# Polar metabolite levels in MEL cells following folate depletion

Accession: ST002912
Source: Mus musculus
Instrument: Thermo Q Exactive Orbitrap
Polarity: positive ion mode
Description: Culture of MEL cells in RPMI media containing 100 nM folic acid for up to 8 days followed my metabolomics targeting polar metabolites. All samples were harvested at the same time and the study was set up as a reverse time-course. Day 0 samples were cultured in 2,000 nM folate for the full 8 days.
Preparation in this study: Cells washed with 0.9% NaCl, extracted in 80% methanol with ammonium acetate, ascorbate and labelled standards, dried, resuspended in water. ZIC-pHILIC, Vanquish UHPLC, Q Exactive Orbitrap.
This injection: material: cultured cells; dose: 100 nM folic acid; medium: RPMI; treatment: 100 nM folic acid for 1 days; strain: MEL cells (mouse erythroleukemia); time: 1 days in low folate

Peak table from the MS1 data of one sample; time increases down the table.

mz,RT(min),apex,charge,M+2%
203.066,8.86,3.6e5,-,-
383.116,8.86,3.1e5,-,-
389.056,8.88,4.1e5,-,-
226.128,8.90,7.9e5,-,-
503.051,8.90,7.2e5,-,-
258.156,8.90,6.4e5,-,-
107.065,8.90,6.4e5,-,-
258.067,8.90,6.0e5,-,-
258.148,8.90,5.8e5,-,-
316.055,8.90,5.7e5,-,-
71.073,8.90,5.2e5,-,-
422.050,8.90,3.4e5,-,-
554.055,8.90,3.4e5,-,-
78.067,8.90,3.3e5,-,-
318.052,8.90,2.4e5,-,-
270.110,8.90,2.0e5,-,-
98.984,8.94,8.0e5,-,-
768.120,8.94,7.1e5,-,-
395.047,8.94,6.4e5,-,-
450.047,8.94,5.5e5,-,-
166.063,8.94,5.0e5,-,-
164.091,8.94,4.8e5,-,-
276.195,8.94,4.6e5,-,-
115.957,8.94,4.1e5,-,-
318.077,8.94,3.2e5,-,-
414.064,8.94,2.9e5,-,-
385.152,8.94,2.4e5,-,-
402.094,8.94,2.3e5,-,-
261.174,8.96,7.5e5,-,-
304.586,8.96,6.4e5,-,-
439.064,8.96,6.3e5,-,-
277.083,8.96,3.0e5,-,-
518.039,8.96,2.9e5,-,-
447.050,8.96,2.4e5,-,-
550.133,8.97,6.4e5,-,-
256.196,8.97,5.3e5,-,-
526.197,8.97,5.1e5,2,-
401.639,8.97,4.9e5,-,-
549.136,8.97,4.9e5,-,-
524.136,8.97,3.5e5,-,-
258.386,8.97,3.5e5,-,-
273.094,8.97,3.4e5,-,-
469.197,8.97,3.2e5,-,-
154.047,8.97,3.1e5,-,-
388.080,8.97,2.9e5,-,-
468.141,8.97,2.5e5,-,-
344.072,8.99,6.5e5,-,-
396.157,8.99,5.9e5,-,-
522.202,8.99,4.2e5,-,-
457.125,8.99,3.0e5,-,-
258.071,9.01,5.2e5,-,-
135.096,9.01,4.8e5,-,-
386.168,9.01,3.5e5,-,-
457.139,9.01,2.6e5,-,-
491.179,9.03,1.7e5,-,-
384.065,9.03,1.4e5,-,-
484.115,9.03,9.2e4,-,-
405.208,9.05,4.4e5,-,-
132.059,9.05,3.9e5,-,-
343.153,9.05,3.7e5,-,-
258.152,9.05,3.3e5,-,-
87.092,9.05,2.1e5,-,-
353.120,9.05,1.4e5,-,-
97.991,9.09,3.0e5,-,-
157.134,9.09,3.0e5,-,-
141.139,9.09,2.2e5,-,-
187.070,9.09,2.0e5,-,-
258.156,9.09,1.8e5,-,-
339.345,9.09,1.2e5,-,-
526.431,9.09,1.0e5,-,-
364.702,9.09,8.8e4,-,-
89.107,9.13,4.1e5,-,-
83.060,9.13,3.4e5,-,-
245.233,9.13,3.3e5,-,-
234.076,9.13,2.9e5,-,-
230.096,9.13,2.4e5,-,-
180.087,9.13,2.3e5,-,-
162.076,9.13,1.7e5,-,-
160.181,9.13,1.3e5,-,-
250.051,9.13,1.2e5,-,-
340.153,9.13,9.2e4,-,-
277.199,9.13,8.0e4,-,-
297.092,9.13,7.5e4,-,-
394.352,9.13,7.2e4,-,-
424.363,9.13,5.6e4,-,-
322.107,9.13,5.4e4,-,-
304.114,9.14,1.3e5,-,-
399.187,9.14,6.8e4,-,-
696.141,9.16,6.0e5,1,-
232.042,9.16,6.0e5,-,-
214.032,9.16,5.7e5,-,-
376.128,9.16,5.1e5,1,-
349.117,9.16,5.1e5,1,-
158.165,9.16,4.6e5,-,-
225.072,9.16,4.4e5,-,-
378.150,9.16,4.3e5,1,-
190.107,9.16,4.2e5,-,-
370.052,9.16,4.0e5,1,-
123.040,9.16,3.7e5,-,-
377.203,9.16,3.5e5,1,-
72.081,9.16,3.2e5,-,-
399.250,9.16,2.6e5,-,-
206.048,9.16,2.6e5,-,-
273.253,9.16,2.4e5,-,-
253.103,9.16,2.3e5,-,-
976.245,9.16,2.1e5,-,-
182.165,9.16,2.0e5,-,-
307.026,9.16,2.0e5,-,-
199.180,9.16,2.0e5,-,-
426.047,9.16,2.0e5,-,-
258.249,9.16,1.6e5,-,-
391.101,9.16,1.5e5,-,-
257.975,9.16,1.5e5,-,-
146.045,9.16,1.4e5,-,-
335.094,9.16,1.4e5,-,-
139.050,9.16,1.4e5,-,-
469.070,9.16,1.3e5,-,-
289.114,9.16,1.3e5,-,-
284.079,9.16,1.3e5,-,-
170.096,9.16,1.3e5,-,-
309.129,9.16,1.3e5,-,-
197.103,9.16,1.2e5,-,-
186.197,9.16,1.2e5,-,-
258.063,9.16,1.1e5,-,-
398.110,9.16,1.0e5,-,-
260.041,9.16,9.7e4,-,-
409.183,9.16,9.1e4,-,-
328.186,9.16,8.9e4,-,-
364.135,9.16,8.8e4,-,-
342.073,9.16,8.7e4,-,-
464.151,9.16,8.2e4,-,-
156.149,9.16,7.7e4,-,-
383.116,9.16,7.4e4,-,-
313.175,9.16,7.3e4,-,-
289.248,9.16,7.2e4,-,-
254.175,9.16,7.1e4,-,-
254.994,9.16,6.7e4,-,-
311.269,9.16,6.5e4,-,-
296.021,9.16,6.5e4,-,-
292.156,9.16,6.3e4,-,-
371.326,9.16,6.3e4,-,-
307.997,9.16,6.2e4,-,-
472.240,9.16,6.0e4,-,-
308.185,9.16,5.7e4,-,-
311.185,9.16,5.6e4,-,-
290.269,9.16,5.6e4,-,-
306.030,9.16,5.5e4,-,-
431.384,9.18,1.3e5,-,-
283.140,9.18,5.5e4,-,-
136.062,9.20,4.8e5,-,-
320.090,9.20,4.7e5,1,-
202.180,9.20,3.8e5,-,-
159.149,9.20,3.5e5,-,-
284.196,9.20,2.9e5,1,-
170.058,9.20,2.7e5,-,-
172.133,9.20,2.5e5,-,-
302.070,9.20,2.4e5,-,-
694.125,9.20,2.3e5,-,-
279.159,9.20,2.3e5,1,-
760.584,9.20,2.2e5,-,-
436.342,9.20,1.7e5,1,-
226.180,9.20,1.6e5,-,-
465.106,9.20,1.3e5,-,-
390.114,9.20,1.2e5,-,-
231.098,9.20,1.1e5,-,-
470.260,9.20,9.6e4,-,-
330.072,9.20,8.7e4,-,-
364.117,9.20,8.7e4,-,-
406.193,9.20,7.7e4,-,-
444.308,9.20,6.3e4,-,-
399.144,9.20,6.3e4,-,-
314.034,9.20,5.7e4,-,-
275.135,9.20,5.7e4,-,-
358.980,9.20,5.7e4,-,-
339.264,9.22,1.4e5,1,-
184.181,9.24,4.2e5,-,-
383.399,9.24,3.8e5,1,-
189.123,9.24,2.2e5,-,-
708.079,9.24,1.4e5,-,-
208.045,9.24,1.2e5,-,-
384.549,9.24,1.1e5,-,-
97.028,9.24,1.0e5,-,-
241.154,9.24,9.4e4,-,-
256.175,9.24,9.2e4,-,-
297.057,9.24,9.2e4,-,-
372.238,9.24,9.0e4,-,-
482.405,9.24,8.1e4,-,-
344.207,9.24,7.6e4,-,-
365.087,9.24,6.6e4,-,-
301.074,9.24,6.2e4,-,-
335.064,9.24,6.1e4,-,-
542.068,9.28,7.7e5,1,2
228.196,9.28,7.6e5,-,-
374.130,9.28,4.8e5,1,-
209.077,9.28,3.7e5,-,-
128.107,9.28,3.4e5,-,-
283.067,9.28,3.4e5,-,-
664.174,9.28,3.1e5,-,-
73.902,9.28,2.8e5,-,-
172.116,9.28,2.7e5,-,-
428.036,9.28,2.7e5,-,-
768.088,9.28,2.3e5,-,-
358.164,9.28,2.1e5,-,-
124.087,9.28,1.8e5,-,-
195.123,9.28,1.8e5,-,-
309.048,9.28,1.6e5,-,-
214.180,9.28,1.5e5,-,-
278.032,9.28,1.5e5,-,-
524.057,9.28,1.3e5,-,-
272.172,9.28,1.3e5,-,-
139.018,9.28,1.2e5,-,-
462.181,9.28,1.1e5,-,-
304.161,9.28,1.0e5,-,-
532.384,9.28,9.5e4,-,-
324.217,9.28,7.4e4,-,-
456.166,9.28,7.0e4,-,-
382.115,9.28,6.8e4,-,-
147.028,9.32,5.5e5,-,-
265.111,9.32,4.2e5,1,-
293.145,9.32,3.6e5,-,-
151.048,9.32,2.9e5,-,-
154.044,9.32,2.7e5,-,-
560.078,9.32,2.7e5,-,-
130.010,9.32,2.6e5,-,-
235.634,9.32,2.5e5,-,-
114.091,9.32,2.4e5,-,-
330.139,9.32,2.1e5,-,-
265.139,9.32,1.9e5,-,-
702.070,9.32,1.4e5,-,-
152.032,9.32,1.4e5,-,-
252.144,9.32,1.4e5,-,-
90.091,9.32,1.4e5,-,-
428.084,9.32,1.4e5,-,-
233.113,9.32,1.3e5,-,-
313.143,9.32,1.1e5,-,-
366.064,9.32,1.1e5,-,-
315.114,9.32,9.6e4,-,-
277.103,9.32,8.6e4,-,-
424.570,9.32,8.0e4,-,-
331.092,9.32,7.9e4,-,-
258.219,9.32,7.6e4,-,-
379.071,9.32,7.5e4,-,-
477.162,9.32,7.3e4,-,-
415.212,9.32,7.2e4,-,-
283.190,9.32,7.1e4,-,-
410.073,9.32,6.9e4,-,-
428.275,9.32,6.8e4,-,-
336.140,9.32,6.7e4,-,-
295.102,9.32,6.5e4,-,-
413.126,9.32,6.1e4,-,-
427.099,9.32,5.7e4,-,-
257.222,9.32,5.7e4,-,-
367.150,9.32,5.6e4,-,-
441.131,9.32,5.6e4,-,-
326.071,9.32,5.4e4,-,-
442.127,9.33,2.5e5,-,-
130.054,9.35,7.3e5,-,-
105.110,9.35,5.8e5,-,-
147.087,9.35,4.7e5,-,-
348.140,9.35,4.5e5,1,-
185.032,9.35,4.4e5,-,-
298.039,9.35,4.4e5,1,-
221.003,9.35,3.5e5,-,-
256.013,9.35,3.3e5,-,-
848.133,9.35,3.2e5,-,-
147.061,9.35,3.1e5,-,-
130.089,9.35,2.7e5,-,-
345.077,9.35,2.5e5,1,-
143.154,9.35,2.3e5,-,-
297.039,9.35,2.0e5,-,-
315.127,9.35,1.7e5,-,-
385.171,9.35,1.6e5,-,-
240.035,9.35,1.3e5,-,-
429.136,9.35,1.1e5,-,-
282.063,9.35,9.4e4,-,-
521.110,9.35,9.4e4,-,-
283.059,9.35,8.5e4,-,-
286.103,9.35,8.3e4,-,-
280.163,9.35,8.2e4,-,-
387.152,9.35,7.7e4,-,-
520.334,9.35,7.0e4,-,-
332.330,9.35,6.5e4,-,-
262.006,9.35,6.0e4,-,-
102.055,9.39,7.9e5,-,-
131.047,9.39,5.0e5,-,-
389.177,9.39,2.5e5,1,-
537.087,9.39,1.1e5,-,-
353.075,9.39,1.0e5,-,-
415.042,9.39,8.7e4,-,-
384.076,9.39,8.7e4,-,-
434.335,9.39,7.5e4,-,-
438.378,9.39,6.9e4,-,-
352.059,9.39,5.7e4,-,-
147.030,9.43,7.9e5,-,-
147.017,9.43,6.0e5,-,-
171.076,9.43,5.5e5,-,-
147.135,9.43,4.5e5,-,-
130.043,9.43,4.3e5,-,-
507.126,9.43,3.9e5,1,-
566.042,9.43,2.7e5,-,-
214.986,9.43,2.5e5,-,-
130.000,9.43,2.2e5,-,-
440.133,9.43,2.0e5,-,-
431.562,9.43,2.0e5,2,-
130.099,9.43,1.8e5,-,-
528.069,9.43,1.7e5,-,-
760.583,9.43,1.5e5,-,-
495.101,9.43,1.5e5,1,-
527.567,9.43,1.5e5,-,-
439.551,9.43,1.4e5,-,-
344.053,9.43,1.4e5,-,-
506.130,9.43,1.4e5,-,-
442.089,9.43,1.3e5,-,-
85.052,9.43,1.2e5,-,-
331.062,9.43,1.1e5,-,-
282.221,9.43,9.0e4,-,-
91.743,9.43,8.6e4,-,-
405.119,9.43,8.1e4,-,-
519.579,9.43,8.0e4,-,-
460.059,9.43,7.9e4,-,-
252.144,9.43,6.9e4,-,-
290.122,9.43,6.8e4,-,-
210.061,9.47,5.7e5,-,-
373.037,9.47,5.3e5,-,-
126.022,9.47,4.8e5,-,-
377.028,9.47,3.1e5,1,-
272.043,9.47,3.0e5,-,-
531.561,9.47,2.2e5,-,-
389.011,9.47,1.8e5,-,-
344.065,9.47,1.7e5,-,-
230.027,9.47,1.6e5,-,-
112.039,9.47,1.6e5,-,-
329.005,9.47,1.4e5,-,-
297.084,9.47,1.2e5,-,-
365.558,9.47,1.2e5,-,-
399.033,9.47,1.2e5,-,-
523.571,9.47,1.1e5,-,-
336.064,9.47,1.0e5,-,-
300.201,9.47,8.7e4,-,-
523.071,9.47,8.2e4,1,-
362.076,9.47,8.1e4,-,-
373.549,9.47,7.4e4,-,-
354.975,9.47,7.3e4,-,-
318.025,9.47,6.8e4,-,-
321.005,9.47,6.5e4,-,-
350.327,9.47,6.5e4,-,-
340.098,9.47,6.4e4,-,-
333.086,9.47,6.0e4,-,-
398.016,9.49,1.5e5,-,-
296.043,9.49,1.1e5,-,-
222.097,9.50,7.6e5,-,-
113.023,9.50,7.4e5,-,-
394.078,9.50,7.3e5,1,-
361.183,9.50,6.3e5,1,-
399.012,9.50,6.0e5,1,-
111.008,9.50,5.2e5,-,-
237.006,9.50,4.2e5,-,-
323.144,9.50,3.8e5,1,-
146.980,9.50,3.5e5,-,-
255.058,9.50,3.2e5,-,-
743.086,9.50,2.8e5,-,-
351.055,9.50,2.4e5,-,-
133.019,9.50,2.3e5,-,-
553.062,9.50,2.2e5,-,-
231.097,9.50,2.1e5,-,-
365.130,9.50,2.1e5,-,-
393.082,9.50,1.8e5,-,-
423.110,9.50,1.6e5,-,-
215.999,9.50,1.3e5,-,-
313.143,9.50,1.3e5,-,-
386.092,9.50,1.2e5,-,-
453.031,9.50,1.0e5,-,-
461.016,9.50,9.9e4,-,-
371.036,9.50,9.7e4,-,-
365.011,9.50,8.8e4,-,-
393.023,9.50,8.7e4,-,-
412.089,9.50,8.7e4,-,-
313.011,9.50,7.8e4,-,-
417.069,9.50,7.8e4,-,-
396.988,9.50,7.8e4,-,-
509.106,9.50,7.5e4,-,-
396.094,9.50,7.4e4,-,-
346.124,9.50,6.8e4,-,-
290.269,9.50,6.7e4,-,-
509.084,9.50,6.3e4,-,-
350.120,9.50,6.0e4,-,-
350.073,9.50,5.8e4,-,-
318.106,9.50,5.6e4,-,-
527.079,9.50,5.5e4,-,-
483.109,9.52,3.8e5,1,-
233.076,9.54,5.8e5,-,-
86.060,9.54,2.4e5,-,-
232.042,9.54,2.2e5,-,-
317.078,9.54,1.9e5,-,-
545.092,9.54,1.8e5,-,-
575.032,9.54,1.7e5,-,-
70.029,9.54,1.7e5,-,-
304.114,9.54,1.5e5,-,-
396.027,9.54,1.1e5,-,-
353.070,9.54,1.0e5,-,-
